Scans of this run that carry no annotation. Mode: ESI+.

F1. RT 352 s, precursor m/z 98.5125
mz:56.965 int:100

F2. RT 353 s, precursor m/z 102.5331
mz:56.966 int:100
mz:70.013 int:8
mz:79.018 int:38
mz:88.024 int:14

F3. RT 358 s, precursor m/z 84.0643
mz:56.050 int:100

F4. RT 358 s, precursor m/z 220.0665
mz:53.039 int:6
mz:56.965 int:18
mz:95.049 int:12
mz:105.034 int:100
mz:106.037 int:9
mz:163.028 int:7
mz:179.001 int:7
mz:197.012 int:30
mz:215.023 int:8

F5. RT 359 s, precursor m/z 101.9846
mz:56.965 int:100
mz:70.013 int:13
mz:79.018 int:49
mz:88.023 int:24

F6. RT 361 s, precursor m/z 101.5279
mz:56.965 int:100
mz:59.061 int:4
mz:70.013 int:14
mz:79.018 int:47
mz:88.024 int:17

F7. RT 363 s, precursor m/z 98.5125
mz:56.965 int:100
mz:70.066 int:3

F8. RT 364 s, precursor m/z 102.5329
mz:56.966 int:100
mz:70.013 int:10
mz:79.018 int:39
mz:88.024 int:20

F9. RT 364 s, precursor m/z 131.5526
mz:69.070 int:5
mz:78.998 int:6
mz:80.993 int:4
mz:86.097 int:54
mz:97.008 int:12
mz:99.004 int:54
mz:104.009 int:4
mz:120.024 int:4
mz:122.019 int:100

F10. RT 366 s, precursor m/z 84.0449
mz:56.050 int:23
mz:84.045 int:100

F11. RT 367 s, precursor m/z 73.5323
mz:56.050 int:89
mz:57.034 int:28
mz:65.232 int:12
mz:69.744 int:27
mz:69.748 int:100

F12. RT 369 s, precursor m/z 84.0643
mz:56.050 int:100
mz:70.097 int:29
mz:72.065 int:4
mz:80.100 int:5
mz:81.877 int:5

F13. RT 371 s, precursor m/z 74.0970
mz:56.050 int:17
mz:57.034 int:6
mz:57.071 int:1
mz:74.097 int:100

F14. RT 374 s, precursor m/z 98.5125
mz:56.965 int:100
mz:57.045 int:4
mz:70.066 int:4

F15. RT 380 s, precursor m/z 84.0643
mz:56.050 int:100

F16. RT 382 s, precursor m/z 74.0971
mz:56.050 int:15
mz:57.034 int:6
mz:57.070 int:1
mz:74.097 int:100

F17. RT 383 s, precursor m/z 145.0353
mz:60.987 int:4
mz:62.930 int:8
mz:78.998 int:6
mz:84.960 int:4
mz:97.008 int:14
mz:104.009 int:5
mz:120.024 int:3
mz:121.966 int:21
mz:122.019 int:100
mz:145.035 int:24

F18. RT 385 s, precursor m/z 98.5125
mz:56.965 int:100
mz:57.045 int:4

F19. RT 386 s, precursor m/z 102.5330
mz:56.965 int:100
mz:70.013 int:6
mz:79.018 int:37
mz:88.024 int:19

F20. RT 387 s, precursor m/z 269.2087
mz:52.905 int:5
mz:71.086 int:7
mz:81.071 int:7
mz:93.881 int:6
mz:95.086 int:9
mz:269.209 int:100

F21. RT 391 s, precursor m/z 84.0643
mz:56.050 int:100
mz:79.890 int:5

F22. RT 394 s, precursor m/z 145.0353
mz:62.930 int:11
mz:78.997 int:6
mz:84.960 int:3
mz:97.008 int:13
mz:103.956 int:5
mz:104.009 int:3
mz:121.966 int:27
mz:122.019 int:100
mz:145.035 int:27

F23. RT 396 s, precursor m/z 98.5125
mz:56.965 int:100

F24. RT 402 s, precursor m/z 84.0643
mz:56.050 int:100
mz:65.040 int:6

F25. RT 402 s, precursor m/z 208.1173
mz:56.965 int:3
mz:84.960 int:100
mz:102.971 int:15
mz:120.981 int:4
mz:125.986 int:18
mz:143.997 int:24
mz:167.013 int:10

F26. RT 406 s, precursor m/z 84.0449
mz:56.050 int:18
mz:84.045 int:100

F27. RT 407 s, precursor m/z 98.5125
mz:56.965 int:100
mz:57.045 int:3

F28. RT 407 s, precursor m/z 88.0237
mz:70.066 int:100
mz:71.013 int:10

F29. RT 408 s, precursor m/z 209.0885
mz:56.966 int:5
mz:57.071 int:8
mz:69.071 int:3
mz:84.960 int:100
mz:85.963 int:16
mz:95.086 int:4
mz:102.970 int:14
mz:120.981 int:5
mz:125.987 int:11
mz:126.990 int:3
mz:143.997 int:14
mz:145.000 int:5
mz:167.012 int:4

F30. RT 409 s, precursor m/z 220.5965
mz:56.965 int:65
mz:57.071 int:100
mz:90.977 int:23
mz:121.005 int:8
mz:129.022 int:5
mz:130.010 int:10
mz:131.038 int:7
mz:144.020 int:8
mz:147.032 int:5
mz:149.048 int:14
mz:153.026 int:9
mz:172.064 int:3
mz:174.984 int:4
mz:179.001 int:8
mz:197.012 int:31
mz:215.023 int:8

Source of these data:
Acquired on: Q Exactive Plus
Setting: city: Ladera Ranch
Extract: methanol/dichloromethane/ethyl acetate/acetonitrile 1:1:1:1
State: CA
Material: backyard soil
Method: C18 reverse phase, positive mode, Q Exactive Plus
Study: Universtiy of Oklahoma USA soils 2019
